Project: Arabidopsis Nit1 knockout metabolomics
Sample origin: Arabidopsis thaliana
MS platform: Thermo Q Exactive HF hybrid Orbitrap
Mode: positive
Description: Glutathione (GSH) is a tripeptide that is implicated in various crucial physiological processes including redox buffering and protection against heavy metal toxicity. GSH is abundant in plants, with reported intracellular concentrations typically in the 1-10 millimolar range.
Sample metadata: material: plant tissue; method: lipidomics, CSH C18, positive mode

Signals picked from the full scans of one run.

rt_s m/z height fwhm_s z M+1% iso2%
238 834.5411 1.6e8 2 1 47 17
238 822.5661 6.7e6 2 1 56 13
239 934.6420 7.4e6 2 1 58 20
239 760.5137 5.6e8 3 1 45 12
239 571.4730 4.4e8 3 1 42 -
239 743.4873 1.4e8 3 1 44 11
239 740.5242 2.0e7 2 1 42 11
239 397.3834 1.2e7 3 1 34 -
239 594.4737 1.2e7 3 - - -
239 788.5455 1.0e7 4 1 41 -
239 190.1248 5.9e6 3 - - -
241 573.4871 7.5e7 3 1 38 9
241 818.5554 1.1e7 3 1 50 -
241 848.5808 5.9e6 3 1 52 20
241 850.5454 5.6e7 3 1 48 14
241 833.5188 2.6e7 3 - - -
242 736.4928 1.2e8 2 1 47 11
242 766.5388 4.5e7 2 1 48 13
242 784.5498 8.3e6 2 1 47 11
242 734.5219 7.8e6 2 1 43 -
243 876.5614 5.3e6 2 1 51 16
243 728.5242 6.4e7 2 1 44 12
245 769.4875 5.4e6 5 1 47 -
245 758.4980 1.7e7 3 1 45 -
245 186.0584 1.0e7 11 1 7 -
245 939.5500 5.1e6 3 1 74 39
246 740.5321 1.7e7 3 1 45 21
246 745.4877 1.5e7 3 1 45 12
247 279.1595 2.8e7 16 1 18 -
247 149.0236 1.9e7 17 1 8 1
249 728.5239 7.6e7 3 1 45 11
249 935.5719 1.0e7 4 1 57 19
250 754.5396 2.0e8 4 1 46 13
250 762.5292 7.6e7 2 1 47 16
250 573.4886 7.0e7 3 1 40 8
250 930.6164 2.4e7 3 1 58 18
250 745.5031 2.0e7 2 1 51 12
250 391.2848 6.2e6 16 - - -
251 795.5829 6.2e6 3 - - -
252 766.5479 7.5e8 3 1 49 13
